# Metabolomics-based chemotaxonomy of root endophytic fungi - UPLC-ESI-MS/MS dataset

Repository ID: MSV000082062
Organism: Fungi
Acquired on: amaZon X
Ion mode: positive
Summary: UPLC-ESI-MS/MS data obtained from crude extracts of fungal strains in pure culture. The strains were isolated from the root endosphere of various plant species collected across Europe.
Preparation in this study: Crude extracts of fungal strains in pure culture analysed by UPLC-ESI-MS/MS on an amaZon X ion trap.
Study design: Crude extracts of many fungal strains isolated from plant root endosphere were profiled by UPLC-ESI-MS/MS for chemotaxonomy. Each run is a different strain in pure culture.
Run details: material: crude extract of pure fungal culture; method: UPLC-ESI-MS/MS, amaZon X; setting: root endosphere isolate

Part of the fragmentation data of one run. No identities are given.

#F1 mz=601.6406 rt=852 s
m/z: 266.959,270.209,282.102,288.983,298.084,318.865,322.060,339.092,343.117,345.014,349.044,360.928,374.079,401.089,415.024,415.210,416.116,488.272,500.241,501.257,517.167,533.303,535.022,538.214,546.523,554.217,557.387,565.547,581.349,581.955,582.480,583.399,583.617,584.216,584.370,599.423
int: 6,6,13,8,7,6,17,7,8,13,7,9,9,13,14,6,6,8,6,15,20,7,12,10,9,26,19,6,34,15,100,30,8,9,7,21

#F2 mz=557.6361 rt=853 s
m/z: 203.991,284.117,287.044,298.227,305.099,307.011,316.147,327.057,330.928,333.084,343.056,370.022,371.019,386.067,413.272,425.178,430.901,432.178,458.974,473.272,474.901,475.048,478.840,499.265,513.378,535.321,536.207,536.882,537.341,538.378,539.171,540.385,551.618,552.590,553.376,554.242
int: 12,11,16,17,20,24,15,16,15,13,13,25,36,21,19,12,12,12,10,13,14,13,16,10,23,37,31,15,100,33,21,23,22,41,13,15

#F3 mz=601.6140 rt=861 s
m/z: 221.904,252.865,260.960,275.022,287.961,289.003,290.002,290.977,300.902,314.928,344.982,346.030,346.992,351.116,355.111,361.178,370.947,391.178,415.111,418.178,447.085,533.174,536.366,537.334,545.259,547.335,554.241,556.178,564.534,571.163,581.212,582.387,582.664,583.264,584.292,599.251
int: 11,2,1,2,2,100,11,2,1,1,37,5,1,2,3,2,2,2,2,1,1,1,1,2,2,1,2,3,2,2,1,6,4,6,3,2

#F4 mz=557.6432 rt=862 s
m/z: 154.957,168.053,238.178,260.938,299.093,303.002,327.866,329.741,330.960,354.928,355.990,370.961,371.990,383.991,418.156,453.209,458.146,474.970,476.178,483.265,485.170,489.022,490.209,495.272,499.191,512.042,514.491,526.960,527.203,537.398,538.187,539.271,540.171,541.085,542.396,555.271
int: 22,27,21,55,46,73,55,50,33,46,21,40,39,33,62,43,23,100,55,19,24,22,32,21,28,53,49,52,40,37,69,28,48,20,18,32

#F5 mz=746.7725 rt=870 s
m/z: 318.088,319.053,332.272,365.022,403.897,433.131,435.147,448.147,455.057,461.198,494.076,504.233,526.745,550.208,571.365,573.193,584.479,596.388,603.459,606.085,619.565,641.740,644.460,650.303,664.577,665.335,673.485,679.488,686.303,687.397,701.465,715.366,721.678,726.404,727.960,729.474
int: 21,29,19,30,21,34,23,38,19,31,59,17,20,22,25,23,56,19,19,21,19,19,56,17,33,39,22,100,18,18,20,20,23,28,27,26

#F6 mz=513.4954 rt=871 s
m/z: 220.990,227.055,228.944,239.085,256.240,283.022,284.070,288.897,293.116,293.991,314.115,318.897,321.179,325.022,326.679,327.096,328.085,338.147,353.959,385.059,387.834,388.336,392.920,402.148,411.115,431.200,443.076,444.136,445.150,455.111,467.214,468.547,494.396,495.178,496.459,498.865
int: 13,7,12,15,9,25,35,9,10,12,10,10,15,11,21,31,9,24,8,13,7,13,15,18,25,22,100,26,26,16,8,16,10,76,14,10

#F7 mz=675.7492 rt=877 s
m/z: 253.897,284.914,335.000,336.062,388.992,390.002,391.023,398.960,419.003,419.979,436.897,458.947,498.210,501.109,509.100,510.191,523.324,541.237,542.262,543.332,561.380,563.271,591.295,593.326,606.431,611.460,641.084,645.424,656.382,657.335,658.313,659.420,669.349,670.454,672.544,673.415
int: 3,7,8,6,69,20,14,4,94,19,6,6,5,5,4,6,7,100,47,6,6,11,10,8,13,5,5,8,4,47,13,4,12,10,4,5

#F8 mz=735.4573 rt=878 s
m/z: 233.241,385.118,386.077,497.273,500.770,501.220,502.195,503.077,515.203,515.400,516.171,517.243,518.285,519.198,520.192,521.032,521.279,532.246,532.712,533.306,534.284,593.406,636.286,648.293,653.357,654.309,655.087,655.290,668.335,691.414,703.803,727.178,729.438,731.534,732.458,733.537
int: 2,18,7,2,4,81,30,3,2,2,2,13,6,49,22,2,4,3,2,4,3,2,3,2,100,43,4,5,2,3,2,2,5,16,8,3

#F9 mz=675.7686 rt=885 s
m/z: 206.834,235.990,255.053,297.866,335.094,336.115,336.983,337.991,339.178,363.178,374.897,378.930,388.977,390.905,402.709,415.962,416.967,418.946,421.092,454.241,458.085,489.242,501.261,503.204,533.262,538.397,541.188,542.490,561.241,585.365,586.306,592.259,655.576,657.343,658.274,673.548
int: 6,6,12,5,29,8,5,5,6,6,7,5,7,5,5,5,6,9,5,9,8,12,10,8,15,7,20,5,6,6,8,8,13,19,5,100

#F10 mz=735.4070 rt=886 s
m/z: 259.022,375.959,392.178,421.053,435.094,436.038,463.056,470.116,477.059,482.056,496.074,501.120,502.041,515.999,519.013,551.022,566.442,567.584,574.320,575.394,584.273,597.241,654.263,654.584,655.248,657.522,659.233,667.351,685.365,687.585,691.447,711.085,715.594,718.459,733.384,733.587
int: 19,15,11,17,100,14,15,12,21,15,11,13,44,22,11,13,47,14,16,21,13,14,99,23,12,23,11,19,14,15,27,30,49,12,20,36

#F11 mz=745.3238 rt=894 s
m/z: 495.272,553.709,592.491,601.634,607.352,608.276,662.616,662.979,663.414,664.309,665.299,675.360,676.186,742.556
int: 1,1,3,2,19,8,2,2,100,48,13,5,2,2

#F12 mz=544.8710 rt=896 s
m/z: 214.990,233.053,244.147,252.116,259.113,266.147,275.978,276.182,282.115,300.897,305.115,314.990,347.784,348.069,348.959,377.210,386.053,450.115,461.302,473.241,484.398,490.365,498.334,499.187,508.356,509.311,509.461,510.295,510.659,526.370,527.375,528.265,528.516,529.054,542.309,543.334
int: 1,2,2,1,2,1,2,1,5,2,3,1,3,3,3,3,2,1,1,1,4,7,1,2,11,3,1,7,1,100,40,14,2,3,17,3
